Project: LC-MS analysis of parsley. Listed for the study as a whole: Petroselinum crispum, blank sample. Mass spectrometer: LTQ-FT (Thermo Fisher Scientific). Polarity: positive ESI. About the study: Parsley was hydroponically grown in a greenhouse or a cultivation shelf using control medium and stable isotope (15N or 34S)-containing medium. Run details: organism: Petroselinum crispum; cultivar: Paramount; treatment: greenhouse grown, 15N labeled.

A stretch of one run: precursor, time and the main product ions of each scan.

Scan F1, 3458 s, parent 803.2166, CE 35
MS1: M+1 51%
243.1968 7
259.2010 7
273.1006 6
274.1002 6
287.1523 35
288.1534 32
301.2043 22
302.2373 9
303.0684 9
306.2324 6
320.1937 10
325.1981 6
326.1908 6
337.0681 42
338.1353 41
355.1508 26
356.1025 38
417.0170 5
421.3242 7
423.2637 6
431.3799 6
449.0409 5
451.6622 7
470.2165 9
487.1114 12
488.0899 14
517.1669 100
518.1731 94
551.3929 5
593.1911 5
640.9395 7
641.6984 6
671.8773 9
755.5146 7
774.2067 12
785.8399 16

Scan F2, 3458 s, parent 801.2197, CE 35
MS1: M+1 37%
286.1631 10
301.1280 100
463.2324 1
621.1344 2
639.1987 4
783.3282 3

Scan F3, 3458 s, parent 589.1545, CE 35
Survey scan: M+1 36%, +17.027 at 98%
182.9459 4
256.2318 4
270.2988 3
271.0062 3
345.2803 3
385.1183 4
389.3478 3
391.3780 8
405.2567 10
413.4864 9
426.6962 5
436.3502 6
437.5242 9
441.2631 12
449.1940 4
455.4396 18
465.4000 20
467.3167 23
473.2949 6
485.1776 4
498.2625 4
507.0193 5
517.2812 21
521.6517 4
528.3560 7
542.5745 8
544.3502 5
545.3665 28
546.1921 6
547.4464 4
553.3243 13
557.4106 7
561.1072 10
570.1955 10
571.2809 100
580.0410 4

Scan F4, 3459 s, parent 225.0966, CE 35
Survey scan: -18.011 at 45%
94.9756 3
96.9792 1
99.0758 2
99.9126 2
104.9985 9
109.0908 2
110.9954 2
114.9206 1
123.0842 4
125.1531 2
127.0953 3
137.0746 4
139.0257 2
141.0792 3
147.0744 6
148.9146 2
151.0556 3
155.0654 2
156.9968 4
161.0400 2
164.9730 16
166.8568 5
169.1518 2
177.1869 4
179.0945 22
181.1407 2
182.8934 7
183.9863 20
189.0273 12
195.1649 6
197.0977 27
207.0780 100
208.2356 9
209.0964 23
210.1047 1
211.0277 1

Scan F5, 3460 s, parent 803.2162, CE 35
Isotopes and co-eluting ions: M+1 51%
243.0327 3
244.1408 3
277.1406 3
280.9490 3
287.1613 41
288.0627 12
295.2259 5
300.9572 9
302.0320 19
303.3088 4
305.1305 5
306.1468 5
306.9197 2
325.2964 11
326.1346 7
337.0723 30
338.1433 25
339.1449 3
355.0368 21
356.1895 19
424.3730 3
464.1925 3
469.7933 8
486.9169 20
487.9765 12
517.1102 61
518.1357 100
519.9902 4
555.5582 4
669.5652 4
711.6915 3
735.0393 2
771.3481 5
773.9366 20
785.6770 8
786.3318 4

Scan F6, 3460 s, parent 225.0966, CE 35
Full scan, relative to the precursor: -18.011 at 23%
99.9048 1
104.9462 6
109.1421 3
110.9241 1
121.0866 2
123.0578 2
124.0739 1
137.0010 3
138.9819 2
140.8808 3
142.1161 1
147.0600 9
148.9159 1
151.0869 3
152.8982 3
157.1320 2
162.9506 5
165.0877 16
166.0259 2
167.0180 4
169.1854 2
179.0203 20
181.1152 5
182.8837 11
183.9308 19
189.0172 8
193.0857 3
195.0508 5
197.1146 22
206.9752 100
208.2568 8
209.1147 22
210.1205 3
210.8054 1

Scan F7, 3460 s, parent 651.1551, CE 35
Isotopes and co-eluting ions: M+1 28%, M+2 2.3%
271.1581 100
272.0908 69
403.0861 3
404.2368 2
433.0493 2
434.1279 3
475.2203 1
476.1597 5
484.1555 2
502.1921 2
519.0516 20
520.1510 78
565.0654 3
566.1735 8
570.0919 1
599.3229 1
608.3214 4
633.1441 2
634.1136 6

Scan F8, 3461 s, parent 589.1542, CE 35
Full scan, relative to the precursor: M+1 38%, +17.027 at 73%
198.1914 17
217.1235 9
243.2868 12
263.0613 9
273.0001 9
289.0914 13
365.0723 9
389.2649 8
407.0324 8
411.3757 9
421.4848 9
423.3653 18
440.2759 8
449.4703 19
454.3599 11
459.1731 8
464.9564 19
467.3773 32
473.2359 50
479.4376 9
499.1714 16
503.2327 12
507.2696 8
517.2994 22
519.3170 8
525.0856 11
541.1664 8
544.9966 63
545.6274 7
547.3031 13
552.7650 11
553.5056 10
561.3731 25
570.2706 22
571.2836 100
572.8570 12

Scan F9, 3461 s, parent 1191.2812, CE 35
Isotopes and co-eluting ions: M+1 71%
397.0149 8
434.2451 8
519.0049 38
520.5209 56
521.2377 13
581.0575 7
597.0737 5
732.0562 10
761.4009 18
779.2877 8
781.3069 16
864.8723 14
883.4548 15
944.0768 4
945.0192 12
1010.0322 11
1010.6619 6
1015.5742 8
1027.3577 24
1028.2682 21
1029.0162 100
1107.4135 7
1149.2205 13
1174.4824 6

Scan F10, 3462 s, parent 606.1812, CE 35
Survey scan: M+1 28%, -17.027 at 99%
177.0361 8
250.8742 5
260.2643 6
272.1476 6
275.1965 6
279.1624 6
347.4215 6
350.2394 7
400.4132 5
424.7455 37
425.3724 33
436.3378 5
439.2664 5
442.4467 11
444.8434 9
457.3414 5
458.5078 14
505.3855 8
507.7154 12
514.6168 7
516.2322 12
519.5727 10
526.4374 10
534.4383 6
544.5073 17
547.3786 15
560.1733 12
562.4207 8
570.4886 15
571.6431 7
573.3148 9
577.9423 5
588.2109 100
588.9682 5
591.2567 6
597.1266 13

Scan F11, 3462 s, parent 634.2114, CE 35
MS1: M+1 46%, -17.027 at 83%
255.1921 11
271.1343 15
287.2078 4
309.2252 43
313.2853 6
317.2625 3
327.2427 11
327.9885 3
331.2947 14
339.2859 4
431.1303 4
441.4169 7
451.2921 9
458.2765 4
467.4691 4
495.2326 5
503.2720 12
505.3000 5
543.3559 5
547.6393 3
552.6580 12
553.4258 8
568.7180 3
575.5441 4
581.1605 3
583.5781 5
589.3307 11
590.5306 6
591.3602 43
593.1731 5
599.1254 19
603.0858 10
605.0697 5
612.5613 11
617.1543 100
618.0950 5

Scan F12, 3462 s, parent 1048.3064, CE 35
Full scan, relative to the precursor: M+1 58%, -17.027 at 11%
520.0459 100
712.7688 58
881.6837 55
913.3827 85
940.8489 36
945.6316 20
987.5693 43
990.3392 44
998.8457 87
1012.2378 24

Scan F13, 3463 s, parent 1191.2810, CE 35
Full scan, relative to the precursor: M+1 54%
350.3270 42
458.7571 30
519.2103 17
520.3710 97
521.6210 21
543.3513 28
561.4684 77
641.2805 23
739.0927 26
748.8376 61
779.3725 41
780.9423 63
847.2623 67
891.4323 53
945.1233 27
949.5122 59
993.4703 36
1010.8149 65
1011.5203 56
1027.9617 44
1028.9231 68
1029.5276 30
1061.2039 78
1106.7537 100
1108.5294 17
1174.9293 44

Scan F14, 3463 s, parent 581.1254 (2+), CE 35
208.9262 2
287.1518 1
315.3537 1
331.2881 1
333.1613 2
355.1526 2
357.2020 2
373.1122 39
374.0826 6
391.2051 2
399.1917 7
417.0615 100
418.1989 12
435.0917 3
447.4306 2
453.3892 1
475.1826 1
477.1779 2
492.9709 6
495.2736 1
496.6551 1
499.3791 4
500.1248 10
505.2778 2
511.1700 1
519.2144 6
520.1736 2
521.4511 2
537.1516 54
538.1736 11
545.4532 2
553.2739 1
563.0489 10
564.2734 3
572.0163 1
998.8657 1

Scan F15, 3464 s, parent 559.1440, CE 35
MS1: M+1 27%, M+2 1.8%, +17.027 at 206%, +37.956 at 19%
182.9049 9
205.0090 6
249.1619 11
251.2014 7
287.8491 12
293.2383 6
311.0350 11
340.9464 8
394.2355 7
395.1602 31
397.2811 16
408.7214 13
413.3273 20
423.0295 6
427.1266 11
427.7283 7
455.2177 10
470.9705 9
473.2756 6
495.7109 10
497.2602 6
499.0038 23
507.9794 11
509.2792 11
512.4022 7
513.3175 12
516.0452 7
520.9751 10
523.1396 18
524.0013 9
527.4094 18
536.7757 12
539.9041 11
541.1764 100
549.7659 14
550.6210 17

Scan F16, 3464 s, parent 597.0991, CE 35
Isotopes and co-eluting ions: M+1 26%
180.1958 4
221.1610 4
221.9828 2
236.8629 3
239.0003 3
262.8624 3
266.8812 4
303.1784 4
310.9724 5
319.1345 4
349.1066 2
351.0605 3
354.2267 3
367.1681 3
377.3580 3
388.9960 18
417.1871 3
425.1862 3
433.1325 100
435.2614 7
463.2624 8
465.3685 2
473.5057 3
479.1955 3
485.2713 2
511.0839 13
515.7657 4
519.3592 4
521.9781 2
547.6763 4
552.6482 15
553.2505 92
562.2896 5
578.2006 13
579.0153 23
579.6336 4

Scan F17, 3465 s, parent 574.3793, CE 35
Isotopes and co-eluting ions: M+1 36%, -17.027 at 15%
173.1375 18
176.9969 9
181.9137 3
190.9035 19
215.1856 3
215.8297 3
217.0394 7
223.2407 2
234.9278 9
259.7423 2
265.2121 11
270.9350 3
305.1148 15
323.0790 6
348.9045 2
367.0591 11
379.4541 2
386.2076 3
392.4229 3
397.0477 3
399.1099 7
402.7002 2
410.3798 5
411.0057 15
444.3076 3
455.1619 7
499.3759 4
500.6016 2
503.3400 3
507.5861 4
514.5584 2
528.2089 3
538.8493 3
544.5947 10
545.5025 3
556.8510 100

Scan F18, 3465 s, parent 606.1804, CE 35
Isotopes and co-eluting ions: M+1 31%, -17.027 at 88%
205.2372 3
227.2641 3
295.0910 4
319.3330 3
327.3726 4
332.2530 3
350.0931 3
356.2122 3
385.4115 5
408.2096 9
423.2150 8
425.0383 17
429.2286 3
440.1890 4
471.2209 8
501.3223 3
510.0601 8
516.4986 3
520.2026 10
522.2862 5
539.5941 5
543.1362 3
544.2747 12
546.5870 7
547.7338 3
552.1218 3
561.2819 8
562.3071 10
568.2803 4
570.3251 14
571.2275 5
577.6649 5
578.3563 6
583.6953 7
588.2028 100
592.3781 3

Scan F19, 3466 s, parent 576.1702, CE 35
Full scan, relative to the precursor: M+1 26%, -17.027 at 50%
164.9548 2
255.0378 3
273.0934 1
290.6919 1
297.3694 1
359.2515 2
395.0069 100
465.1929 1
541.2763 3
557.1895 3
558.1171 14
558.8593 4

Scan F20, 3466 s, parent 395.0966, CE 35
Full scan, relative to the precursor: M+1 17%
119.0509 4
126.9455 3
146.9390 100
165.0300 4
212.9814 2
231.0605 4
291.1423 12
377.0287 13

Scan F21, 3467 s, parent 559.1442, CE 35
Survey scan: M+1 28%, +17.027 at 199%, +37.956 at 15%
192.7722 17
234.0964 8
240.0895 14
251.8120 12
255.0410 11
265.0181 9
273.1474 11
293.1308 9
299.3495 14
357.3527 11
395.1057 46
411.2824 8
415.0970 18
417.1675 11
425.3079 12
433.1990 8
443.3571 13
446.7690 10
455.1409 25
458.1313 21
470.4590 16
478.5356 16
487.3896 18
489.1628 11
495.3137 32
499.4180 18
509.2189 16
514.2014 21
522.8606 42
526.9031 22
535.2827 37
536.6242 10
540.1589 27
541.2900 100
542.2267 12
549.6455 25

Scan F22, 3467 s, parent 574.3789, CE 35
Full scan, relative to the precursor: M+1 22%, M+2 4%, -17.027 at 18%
173.0500 44
176.9303 24
191.0682 13
196.1832 5
217.2678 7
218.9781 4
223.1969 6
235.1346 6
237.1967 6
260.8993 12
265.1099 12
278.8566 4
305.1983 5
308.3310 7
309.1575 17
323.1910 5
327.3574 5
348.9503 12
353.0067 11
367.1252 18
397.3680 7
410.3486 8
428.3246 5
444.2202 5
450.8638 5
469.0660 6
483.0569 4
499.3842 10
528.0627 7
530.2097 5
539.0087 7
555.6542 10
556.4211 71
557.2462 100
558.8194 8
565.6031 9

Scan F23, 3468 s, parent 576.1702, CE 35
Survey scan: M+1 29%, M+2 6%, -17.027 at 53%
165.0408 3
252.9579 1
255.2209 4
271.1572 2
304.8327 1
358.9528 3
393.3825 1
395.1503 100
397.8666 1
428.9251 1
447.3616 2
529.2950 1
541.2834 1
557.2406 3
558.0256 7
558.6476 15

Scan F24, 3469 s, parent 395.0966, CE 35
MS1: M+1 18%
118.9999 4
127.0052 3
146.9638 100
165.0292 4
212.9940 1
231.0561 4
291.1057 13
377.0497 15

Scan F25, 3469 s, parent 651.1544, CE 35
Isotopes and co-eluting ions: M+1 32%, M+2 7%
271.0101 100
403.2091 2
433.1260 5
475.2230 3
501.2152 1
519.1085 63
521.2445 2
565.2039 5
607.0491 1
633.2370 2

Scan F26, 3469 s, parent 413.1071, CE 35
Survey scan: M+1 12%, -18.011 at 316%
147.1447 4
156.1288 3
177.1354 2
179.0590 2
181.1781 3
195.1436 2
207.1703 2
209.1407 2
228.2064 2
235.0978 2
243.2813 3
251.1273 4
255.3206 2
265.1132 2
275.1139 2
297.3068 2
301.2072 4
311.2280 3
313.1567 4
317.0763 2
322.0134 1
323.3007 2
339.3735 5
340.9278 2
346.3462 3
353.2568 3
355.3764 2
366.9796 5
368.3667 4
377.3263 10
381.0681 2
384.0606 4
385.0167 4
395.0085 100
395.8174 5
396.8397 6

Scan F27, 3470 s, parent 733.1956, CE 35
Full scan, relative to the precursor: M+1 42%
271.0569 100
313.1092 2
433.0540 4
445.1013 1
475.0654 3
483.2498 1
485.1555 4
519.0657 46
647.0936 8
689.3508 2
714.3249 1
715.2736 4

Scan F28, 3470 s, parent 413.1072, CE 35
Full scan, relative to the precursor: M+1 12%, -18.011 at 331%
200.8212 2
209.0081 3
231.1537 3
237.0545 4
238.8371 5
245.1653 2
255.1128 4
265.0118 2
271.2683 2
279.2380 3
283.3344 3
289.3381 2
295.2987 2
296.8992 3
301.1130 6
309.3693 3
311.2610 2
313.1827 3
327.3038 6
330.2860 4
332.9250 3
337.1104 4
340.8654 5
345.8333 2
352.4204 2
353.1584 7
354.1851 9
355.1706 2
367.3658 6
376.0496 2
379.2099 2
384.9717 2
394.4205 27
395.2322 100
398.7086 4
404.1993 7

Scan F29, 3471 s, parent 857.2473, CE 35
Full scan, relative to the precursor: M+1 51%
271.0564 83
295.0004 1
297.0277 2
309.1923 1
313.1183 4
321.0921 6
349.1424 2
367.1452 2
393.1733 2
433.1852 4
483.2242 1
501.2527 4
507.1629 1
519.0021 51
519.6180 2
551.1591 3
555.2267 2
561.1630 2
569.2260 5
573.2044 9
579.1931 1
591.0844 19
609.0482 6
633.1652 3
650.9363 1
681.3168 1
699.1827 2
771.0916 4
784.9719 2
795.1458 1
802.6212 1
803.2227 6
813.1955 6
821.0963 14
839.0179 100

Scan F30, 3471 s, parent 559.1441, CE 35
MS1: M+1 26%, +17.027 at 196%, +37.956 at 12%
228.1323 11
232.0587 16
265.7760 30
272.0030 10
298.3102 16
325.1453 11
377.0504 16
395.1419 17
396.0880 30
397.6562 27
399.3693 18
404.9088 20
412.1073 18
413.3893 12
426.2282 18
426.9102 14
436.3530 16
457.1595 13
470.8875 15
479.0779 17
485.1773 22
488.0833 15
492.0258 19
497.2088 14
498.2695 43
509.3592 22
513.1744 13
516.5170 28
523.5611 22
524.4584 27
527.5988 11
536.5302 13
537.8045 20
541.3021 100
542.2653 44
544.7478 15

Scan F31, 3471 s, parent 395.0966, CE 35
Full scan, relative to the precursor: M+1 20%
118.9556 4
120.0342 2
126.9289 5
128.0892 1
146.9903 100
147.9734 63
165.0762 3
166.0586 2
212.9740 2
231.0287 4
231.9890 4
290.6895 2
292.1871 10
307.1990 1
360.3752 1
377.2938 8
378.2099 18

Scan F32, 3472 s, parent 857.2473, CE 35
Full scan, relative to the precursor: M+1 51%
271.0471 70
272.0849 32
285.2944 2
297.1947 2
303.3493 2
313.3178 3
322.3688 2
367.1372 2
394.1194 2
433.9075 3
476.1765 2
482.8508 3
483.9583 2
501.0068 3
502.2276 5
519.1572 17
520.2083 25
526.5291 2
551.0922 3
556.2877 4
569.4101 2
570.0538 2
573.8311 6
580.1235 2
591.1788 3
592.0891 13
609.4645 3
610.2730 4
634.2307 2
651.9904 2
771.8868 3
796.0405 2
803.9954 6
814.2246 10
822.0322 12
840.1511 100

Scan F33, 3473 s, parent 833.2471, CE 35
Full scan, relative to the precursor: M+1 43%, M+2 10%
271.0569 75
313.1154 2
349.1163 1
432.9988 8
475.0583 2
501.1161 2
519.0807 100
521.1316 1
561.0760 1
567.2732 2
585.1349 10
814.9168 3
815.5766 1

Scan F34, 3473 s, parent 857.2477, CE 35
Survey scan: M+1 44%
271.0392 90
285.2164 2
313.1003 4
321.0826 6
349.2034 2
367.2123 6
379.2786 1
393.2083 3
433.0644 3
477.1517 1
483.2219 2
501.0789 4
519.1108 55
532.9626 2
551.0950 3
555.2322 5
561.2359 2
565.3515 1
569.1906 4
573.2510 9
591.0882 15
609.2172 7
615.0616 2
633.3008 2
699.4313 1
731.1292 1
753.1688 1
771.0412 4
785.0876 2
795.2220 2
803.1364 3
813.2784 8
820.7922 5
821.4003 8
839.0864 100

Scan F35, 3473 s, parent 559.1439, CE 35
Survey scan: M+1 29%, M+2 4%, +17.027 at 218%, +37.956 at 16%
172.8289 21
203.0400 19
259.1625 22
271.1464 14
346.1701 14
353.0174 14
371.2829 21
380.1632 42
395.9335 20
397.2878 16
408.7917 26
424.4023 27
425.4088 17
427.0580 70
435.3271 18
443.1368 24
447.2299 35
453.1501 19
468.2676 18
470.1604 100
477.2183 14
479.8744 15
485.0967 43
487.6520 56
488.2722 30
492.9306 43
496.0377 29
501.7829 17
509.4293 35
523.5032 40
527.4365 73
535.2738 18
541.1830 51
541.9037 49
542.9899 17
550.7992 63

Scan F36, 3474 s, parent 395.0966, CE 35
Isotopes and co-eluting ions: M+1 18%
119.0795 6
119.9227 3
126.8837 2
128.1082 1
146.9844 100
148.0058 68
165.0502 4
166.0395 2
212.7510 2
231.1907 2
232.1840 2
256.2314 1
291.0724 6
292.1703 17
336.1301 1
377.2744 11
378.1958 23

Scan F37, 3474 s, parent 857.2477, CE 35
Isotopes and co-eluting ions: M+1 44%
271.0566 48
272.0825 29
313.0900 2
314.2387 3
321.2538 2
322.2367 1
323.1203 1
338.1574 2
368.3060 1
391.1854 1
433.0535 1
434.1290 3
447.2972 1
475.1111 2
484.1603 3
500.8712 2
502.1475 2
519.0726 24
520.1968 26
534.0169 1
546.1826 1
552.2330 2
556.2933 2
569.9542 4
573.8756 5
591.2227 4
592.2955 8
610.3389 5
634.1932 2
771.0264 1
772.2336 3
796.2488 3
804.1994 3
814.1697 8
822.0478 10
840.1735 100

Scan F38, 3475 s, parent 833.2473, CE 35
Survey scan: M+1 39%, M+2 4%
271.1492 76
313.0742 3
349.1285 2
367.1142 2
433.0595 7
475.1629 2
501.0949 1
519.0820 100
549.1213 1
561.1032 2
567.1682 2
585.1342 11
747.1646 1
814.9874 3

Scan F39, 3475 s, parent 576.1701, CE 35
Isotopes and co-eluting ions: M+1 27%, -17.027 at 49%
172.9516 2
174.1252 3
196.0665 2
255.2808 5
274.2878 2
295.0751 3
301.0613 2
342.2535 2
342.9268 2
382.0964 3
395.0103 46
396.0133 100
403.2557 6
406.4175 2
412.2781 2
433.4745 3
435.1489 4
445.0891 2
446.1965 2
451.6832 2
466.2537 3
490.3713 3
495.2718 2
495.8940 2
503.2468 2
515.0580 2
527.4801 2
531.8369 2
533.2351 2
542.1616 5
545.0967 3
549.6229 3
558.9582 44
559.7629 6
562.2869 2
567.7230 2

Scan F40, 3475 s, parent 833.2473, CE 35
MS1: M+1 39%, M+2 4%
271.0312 92
272.0447 6
273.1010 5
313.1960 2
349.0870 1
367.0800 1
433.1183 13
433.9138 1
475.1464 4
501.0394 4
519.1094 100
520.0516 9
521.1418 17
543.1501 1
546.5787 1
560.9512 2
569.3582 2
586.6947 3
587.4042 12
749.1973 2
817.0931 4
